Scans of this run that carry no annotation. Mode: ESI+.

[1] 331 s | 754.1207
strong (>30%): 330.136 302.139 86.062
medium (5-30%): 489.332 443.227 343.225 331.140 303.144 284.129 275.191 258.127 230.130 143.093 129.076

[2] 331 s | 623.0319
strong (>30%): 623.032 558.015 540.004 477.985
medium (5-30%): 541.007 475.989 457.977 455.982 415.966 413.970 393.963 351.950 331.944 289.930

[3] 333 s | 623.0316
strong (>30%): 623.031 558.015 540.003 477.984
medium (5-30%): 541.006 475.990 457.977 455.982 415.966 413.970 393.962 351.950 331.944 289.930

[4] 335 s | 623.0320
strong (>30%): 623.032 558.015 540.003 477.985
medium (5-30%): 541.008 475.989 457.979 455.982 415.966 413.969 393.962 351.951 331.943 289.930

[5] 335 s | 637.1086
strong (>30%): 637.107
medium (5-30%): 635.300
weak (<5%): 621.094 619.099 590.303 589.301 284.992 283.252 255.215

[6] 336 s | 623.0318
strong (>30%): 623.032 558.015 540.004 477.985
medium (5-30%): 541.007 475.990 457.980 455.981 415.966 413.971 393.963 351.950 331.944 289.929

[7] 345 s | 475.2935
strong (>30%): 363.163 307.096 251.031
medium (5-30%): 364.167 355.058 308.104 299.049 252.034 225.025 223.046
weak (<5%): 419.227 281.035 269.043 207.015

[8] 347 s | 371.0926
strong (>30%): 299.047 284.997 266.984
medium (5-30%): 286.992 285.996 283.013 281.036 269.967 268.967 267.983 225.027 150.999 91.025 73.011

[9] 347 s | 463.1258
strong (>30%): 299.049 225.025 223.046
medium (5-30%): 355.060 301.047 300.050 284.997 283.020 282.038 281.037 227.022 226.026 224.046 207.013

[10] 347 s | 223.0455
strong (>30%): 208.993 207.013 190.980
medium (5-30%): 210.990 209.993 208.014 196.954 189.001 170.989 169.014 150.998
weak (<5%): 214.965 192.979 191.980

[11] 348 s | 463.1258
strong (>30%): 300.050 299.049 225.025 223.045
medium (5-30%): 301.047 284.996 283.018 282.038 281.037 227.020 226.025 224.047 207.012 167.032

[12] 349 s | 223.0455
strong (>30%): 208.993 207.013 190.980
medium (5-30%): 210.990 209.994 196.954 192.973 191.982 169.010 164.963 118.969 73.015
weak (<5%): 208.012 180.962

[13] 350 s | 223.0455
strong (>30%): 208.992 207.013 190.980
medium (5-30%): 210.972 209.997 192.975 188.999 150.999 73.010

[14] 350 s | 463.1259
strong (>30%): 299.048 225.025 223.045
medium (5-30%): 355.060 301.046 300.050 284.997 283.017 281.038 227.020 226.026 224.047 207.012 167.032

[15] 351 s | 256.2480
strong (>30%): 256.248
medium (5-30%): 102.060 88.042
weak (<5%): 214.198 172.145 158.135 144.114 130.096 116.078 114.061 95.054 85.067 85.032 74.025

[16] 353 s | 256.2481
strong (>30%): 256.248
medium (5-30%): 116.078 102.061 88.042
weak (<5%): 214.193 158.130 144.111 130.977 130.094 97.070 81.037 74.024 71.051

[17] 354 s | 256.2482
strong (>30%): 256.248
medium (5-30%): 102.060 88.043
weak (<5%): 144.115 130.972 130.096 100.043

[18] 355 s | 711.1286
strong (>30%): 711.127 231.063
medium (5-30%): 537.486 418.144 417.136 399.123 302.102 286.125 258.093 243.131 229.100 201.104 129.074 86.063

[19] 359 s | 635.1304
strong (>30%): 635.130
medium (5-30%): 353.257
weak (<5%): 633.461 633.158 359.061 357.060 356.062 355.063 354.257 300.050 283.248 225.025 223.046

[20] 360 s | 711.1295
strong (>30%): 711.131
medium (5-30%): 231.062 201.105
weak (<5%): 537.483 417.139 399.130 361.020 359.021 302.110 286.128 275.193 203.068 129.074 86.063

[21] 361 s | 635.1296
strong (>30%): 635.127
medium (5-30%): 283.248
weak (<5%): 358.054 357.057 311.285 301.049 299.046 255.214

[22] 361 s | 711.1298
strong (>30%): 711.129
medium (5-30%): 537.485 417.135 302.108 258.092 231.062 201.102 86.065
weak (<5%): 538.482 399.120 300.146 286.128 275.196 229.102

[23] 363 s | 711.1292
strong (>30%): 711.127
medium (5-30%): 537.489 417.140 399.122 387.183 302.109 284.149 274.108 258.094 231.064 229.101 201.101 129.075 86.065

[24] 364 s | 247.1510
strong (>30%): 124.059
medium (5-30%): 165.088 154.049 153.041 148.061 125.065 120.052 107.030 98.030 70.030
weak (<5%): 83.026

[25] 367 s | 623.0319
strong (>30%): 623.032 558.015 540.003 477.985
medium (5-30%): 541.005 475.991 457.978 455.983 415.966 413.970 393.962 351.950 331.942 289.931

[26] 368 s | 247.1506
strong (>30%): 124.059
medium (5-30%): 165.090 154.048 148.063 120.053
weak (<5%): 103.023 98.027 83.027 70.030

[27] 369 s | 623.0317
strong (>30%): 623.032 558.014 540.003 477.985
medium (5-30%): 541.006 475.989 457.978 455.982 415.965 413.970 393.963 351.950 331.943 289.931

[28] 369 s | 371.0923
strong (>30%): 299.048 284.997 268.964 266.984
medium (5-30%): 355.058 303.006 300.048 286.994 285.997 283.022 281.039 267.986 149.019 73.012

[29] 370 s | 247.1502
strong (>30%): 124.059
medium (5-30%): 165.088 154.049 148.063 125.063 120.052 107.032 103.022
weak (<5%): 153.041 83.026

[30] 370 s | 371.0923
strong (>30%): 299.049 284.996 268.964 266.984
medium (5-30%): 303.007 300.049 286.994 285.998 283.016 281.037 267.986 149.020 91.025 73.011

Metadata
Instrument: impact HD
Study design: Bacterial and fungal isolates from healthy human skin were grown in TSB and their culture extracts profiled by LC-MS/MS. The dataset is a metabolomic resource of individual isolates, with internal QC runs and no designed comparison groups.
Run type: pooled QC
Study: Human Skin Microbiome Isolates
Repository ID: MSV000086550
